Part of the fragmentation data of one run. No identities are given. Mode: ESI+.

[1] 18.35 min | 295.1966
m/z 265.1357,31.76;248.1239,16.55;221.1177,50.34;193.1245,31.08;188.0816,16.89;175.1100,100.00;165.1288,17.57;165.0590,15.88;161.0942,44.92;157.0968,15.20;145.0663,19.93;139.1112,38.84;137.0594,45.61;133.1021,44.26;132.8862,16.21;124.9898,31.42;119.0855,62.50;117.0656,16.21;102.0263,18.58;101.0226,47.97;95.9721,16.89;95.0838,26.68.

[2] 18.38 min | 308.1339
m/z 293.1040,13.43;280.1310,17.49;279.1240,8.91;278.1159,7.26;277.1097,17.42;266.1112,6.99;265.1071,27.34;264.1012,49.71;263.0939,11.24;251.0905,11.21;250.1161,13.71;250.0876,23.43;249.1147,100.00;249.0777,13.32;248.1074,40.21;247.0977,13.78;236.1069,31.13;235.0967,10.86;234.0916,12.10;233.0842,9.56;232.0749,9.25;222.1019,8.59.

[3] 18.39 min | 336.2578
m/z 336.2559,27.34;295.1978,25.17;288.9700,34.52;265.1330,100.00;260.7990,28.05;246.1117,25.90;244.8850,25.17;244.2732,40.28;235.0112,24.46;228.9464,29.49;205.1986,24.46;203.0594,26.61;200.8750,26.61;198.8716,27.34;197.0503,28.78;175.8588,25.17;145.1175,23.02;137.0279,23.02;128.9520,25.17;126.9480,27.34;109.9263,35.25;103.0730,38.84.

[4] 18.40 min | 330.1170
m/z 297.7665,31.25;269.1257,31.25;265.1303,100.00;263.9055,33.03;258.0855,38.40;250.9347,33.03;247.1234,60.69;229.1111,57.13;211.0984,53.56;209.1172,43.75;191.0379,30.35;172.0369,33.94;158.1082,35.72;154.0459,34.81;149.0593,52.69;142.0065,39.28;141.0918,29.47;139.0703,41.06;134.9435,35.72;131.0851,39.28;127.9908,31.25;98.9831,75.88.

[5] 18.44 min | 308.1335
m/z 293.1060,21.36;286.1029,13.11;280.1325,22.22;279.1239,22.79;278.0793,33.91;277.1152,33.06;265.1118,64.65;264.1013,65.23;260.0717,14.82;250.0862,68.65;249.1141,100.00;248.1057,54.98;247.1000,22.22;236.1095,27.64;235.0988,14.53;232.0740,17.09;221.1189,17.66;220.0726,20.51;218.0936,19.09;217.0849,18.24;206.0936,15.10;131.0909,13.11.

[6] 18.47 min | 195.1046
m/z 180.0549,22.75;171.0379,17.24;160.9894,19.31;158.9476,17.93;151.0506,22.75;143.9857,17.24;143.9547,9.66;136.0353,13.79;135.0428,40.70;134.0707,22.75;124.0727,17.93;121.1327,7.59;121.1019,27.59;121.0281,100.00;119.0472,24.83;113.9392,17.93;111.9674,22.07;107.0483,41.38;98.9740,22.07;95.0494,71.73;94.8867,7.59;93.0337,19.31.

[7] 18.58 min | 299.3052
m/z 265.9391,17.74;265.1329,29.57;225.0385,19.21;222.8706,17.24;220.9125,16.26;199.1306,19.70;183.9107,17.74;168.8598,25.12;165.1327,16.75;164.1553,16.75;158.9254,16.26;148.8954,16.75;131.1045,36.45;130.9285,18.71;117.0893,59.62;107.0845,16.26;103.0760,100.00;97.1005,15.76;97.0650,36.94;95.9642,20.20;95.0846,17.24;93.0696,16.75.

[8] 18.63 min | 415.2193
m/z 412.3863,7.47;396.1524,6.02;356.9012,6.23;329.9930,6.02;302.9664,7.26;295.9106,7.68;271.1521,7.26;256.8366,7.89;242.9235,6.23;222.8495,7.26;194.1563,6.85;188.8655,7.68;174.0527,6.02;140.0660,6.64;133.0742,7.26;120.0881,11.00;119.0848,100.00;108.0883,7.26;107.0856,28.83;105.0879,8.51;105.0683,13.49;104.0595,5.81.

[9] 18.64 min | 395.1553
m/z 365.0746,67.33;359.8117,75.52;329.3517,38.77;329.1291,83.68;322.8852,36.72;316.9520,67.33;315.0551,77.55;301.7466,46.93;298.9816,100.00;295.8384,53.03;282.9899,65.27;275.7739,71.41;270.8696,53.03;203.8939,40.79;195.1147,44.87;194.9850,42.85;184.9912,65.27;184.8865,55.09;163.9937,100.00;162.0116,42.85;149.0246,59.17;125.0039,61.19.

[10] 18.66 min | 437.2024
m/z 434.3147,12.69;395.1492,100.00;367.8076,14.23;357.8350,14.23;347.3306,25.77;345.8299,12.69;343.1067,12.69;331.0255,14.62;324.7847,13.85;323.2188,13.85;303.1165,36.55;279.0222,12.31;276.2041,12.31;245.0750,14.62;237.9759,15.00;235.0231,15.39;188.9619,13.46;188.8306,14.23;140.0720,15.00;133.1119,13.85;133.0847,18.46;99.0790,16.15.

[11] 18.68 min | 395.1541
m/z 395.1487,100.00;379.3119,22.89;379.1868,28.91;365.8696,17.47;359.2509,19.89;350.9116,16.87;310.2086,24.69;294.9718,19.89;292.9114,25.90;283.9258,21.08;280.9774,17.47;275.0007,20.48;271.1425,22.29;270.2415,21.69;267.9356,24.69;267.1203,18.07;255.2054,22.89;250.9412,18.07;158.9968,25.29;152.9460,16.87;149.0219,17.47;123.0855,16.26.

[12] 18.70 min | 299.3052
m/z 284.8485,17.08;265.2619,19.51;224.0772,17.08;213.8527,17.08;194.9082,18.05;186.9285,16.59;184.8312,27.81;181.0514,17.08;173.1538,21.95;164.9990,18.54;153.1286,26.34;135.1155,26.83;134.8816,17.57;131.9245,16.59;131.1064,33.18;121.1006,16.10;103.0763,100.00;97.9643,18.05;97.1008,22.92;95.0855,29.76;93.0693,44.38;91.0542,31.71.

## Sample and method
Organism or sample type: Tinospora crispa
Acquired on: maXis
Method: maXis QTOF, LC-MS/MS
Material: stem extract
Dataset: Tinospora crispa stem
Accession: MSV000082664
